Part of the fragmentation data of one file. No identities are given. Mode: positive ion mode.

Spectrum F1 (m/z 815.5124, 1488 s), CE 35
729.374/999

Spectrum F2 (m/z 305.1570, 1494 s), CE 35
147.080/120 164.920/265 165.091/64 168.102/172 180.102/55 182.117/505 183.121/146 209.978/144 212.237/126 217.106/44 225.050/220 233.990/139 236.907/235 237.973/56 249.970/59 255.984/420 259.955/196 261.131/451 261.221/697 277.966/152 279.000/118 281.904/201 282.921/103 283.030/999 287.110/123 287.127/217 305.157/893

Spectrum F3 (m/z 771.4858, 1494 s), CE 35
771.387/999

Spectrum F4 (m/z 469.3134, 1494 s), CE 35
299.131/221 299.169/185 325.114/942 325.197/999 451.202/291 451.337/155

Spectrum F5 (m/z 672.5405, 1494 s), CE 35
291.240/31 303.216/27 303.238/54 335.243/27 335.269/43 403.213/132 403.247/215 404.250/33 459.257/44 459.298/72 529.344/999 530.347/151 530.400/227 655.427/31 655.474/336 655.600/27 656.477/54 656.549/80

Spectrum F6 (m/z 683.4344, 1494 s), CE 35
463.332/488 597.270/999 597.278/908

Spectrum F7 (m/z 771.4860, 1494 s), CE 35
489.308/999 685.335/917 685.346/782

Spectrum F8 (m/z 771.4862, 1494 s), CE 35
685.270/999

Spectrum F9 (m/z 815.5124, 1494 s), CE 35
814.540/6 814.608/5 815.515/999

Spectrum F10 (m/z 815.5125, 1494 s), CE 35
814.567/6 814.681/10 815.464/999

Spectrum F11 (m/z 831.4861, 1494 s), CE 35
745.346/999

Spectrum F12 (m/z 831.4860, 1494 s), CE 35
830.498/63 831.426/999

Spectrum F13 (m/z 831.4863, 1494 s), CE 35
830.507/51 831.490/999

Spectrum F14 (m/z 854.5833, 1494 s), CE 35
247.211/26 265.171/29 291.219/90 291.240/179 299.173/21 309.200/40 317.257/31 335.242/51 335.268/89 343.221/28 353.228/40 441.284/28 571.491/31 597.453/49 597.514/88 598.516/38 599.465/26 599.527/38 711.372/39 711.452/58 749.460/28 749.541/35 793.480/44 793.573/59 837.432/60 837.501/183 837.603/999 838.505/153 838.606/206

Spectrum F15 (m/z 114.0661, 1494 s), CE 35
86.032/999

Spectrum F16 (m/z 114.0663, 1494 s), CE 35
85.973/999

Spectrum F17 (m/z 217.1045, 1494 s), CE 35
80.948/999 84.081/82 90.977/101 135.926/78 157.101/89 161.096/45 172.955/66 174.128/187 175.112/71 175.144/82 175.961/50 176.001/308 176.953/789 189.128/39 193.905/297 193.999/189 194.010/158 194.996/69 199.108/86 199.144/57

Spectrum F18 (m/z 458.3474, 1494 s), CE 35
248.949/156 248.966/322 315.166/538 315.190/999 316.169/110 316.193/190 351.184/158 351.211/263 351.713/71 386.752/76 387.222/31 387.252/42 442.372/26 449.786/65 449.826/90

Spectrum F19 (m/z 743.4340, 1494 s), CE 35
479.244/76 617.390/100 617.453/261 657.285/724 657.356/999

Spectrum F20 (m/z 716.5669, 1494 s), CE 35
291.219/33 291.240/65 335.269/25 417.352/22 417.388/36 447.236/80 447.276/129 485.366/21 503.279/47 503.327/58 529.396/23 573.425/999 573.469/61 574.371/108 574.428/161 699.496/125 700.500/42 700.578/59

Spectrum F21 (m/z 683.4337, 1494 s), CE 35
597.261/999

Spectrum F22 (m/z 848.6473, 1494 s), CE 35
265.164/26 273.221/42 283.263/31 291.232/100 309.191/52 335.258/60 353.217/53 397.243/39 417.372/229 418.376/32 441.269/24 461.399/27 549.487/26 573.399/24 579.337/113 591.358/28 617.425/57 635.385/468 636.388/92 639.407/45 661.452/74 705.478/999 706.481/215 725.444/40 831.618/545 832.622/160

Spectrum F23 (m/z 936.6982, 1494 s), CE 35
273.221/47 283.263/168 284.267/32 291.232/92 309.191/53 311.294/201 335.258/59 353.217/61 397.243/60 417.372/438 418.376/64 441.269/36 461.399/34 485.295/29 573.398/21 653.475/101 654.478/43 655.490/66 661.452/21 667.390/98 676.534/21 705.477/52 723.437/277 724.440/46 727.459/274 749.503/86 793.530/999 794.534/257 813.497/123 851.473/39 875.642/21 919.409/73 919.669/616 920.673/166

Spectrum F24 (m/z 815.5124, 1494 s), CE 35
815.486/999

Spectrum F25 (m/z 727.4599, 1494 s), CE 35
243.126/25 271.158/63 287.134/33 287.155/73 315.186/34 331.182/62 375.181/59 375.212/119 391.206/53 435.236/38 463.227/155 463.269/248 479.221/53 479.265/107 507.250/65 507.298/106 601.284/129 601.347/183 641.313/397 641.381/999 642.386/23 655.327/62 655.397/103

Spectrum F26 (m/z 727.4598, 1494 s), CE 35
641.287/999

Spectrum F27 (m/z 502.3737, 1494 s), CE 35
359.155/25 485.268/999 486.240/185

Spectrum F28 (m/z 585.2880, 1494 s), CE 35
315.166/55 315.190/134 371.210/134 371.240/222 372.242/27 441.298/621 441.338/999 442.302/184 442.341/293 525.307/25 526.263/156 526.313/242 527.264/77 527.316/137 567.421/196 567.483/477 568.423/37 568.487/194

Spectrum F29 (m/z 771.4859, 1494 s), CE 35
771.474/999

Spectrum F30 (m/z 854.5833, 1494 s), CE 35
247.211/133 265.170/110 291.219/448 291.240/872 309.200/187 317.257/97 335.243/212 335.268/405 343.222/91 353.201/56 353.228/186 397.224/56 397.257/122 441.285/157 485.312/54 529.344/79 571.494/63 573.369/52 573.421/53 597.453/88 597.513/273 598.516/84 599.468/73 599.530/245 600.531/80 711.371/232 711.451/327 749.542/162 793.479/205 793.573/291 835.763/40 836.765/57 837.432/109 837.681/192 838.504/720 838.606/999
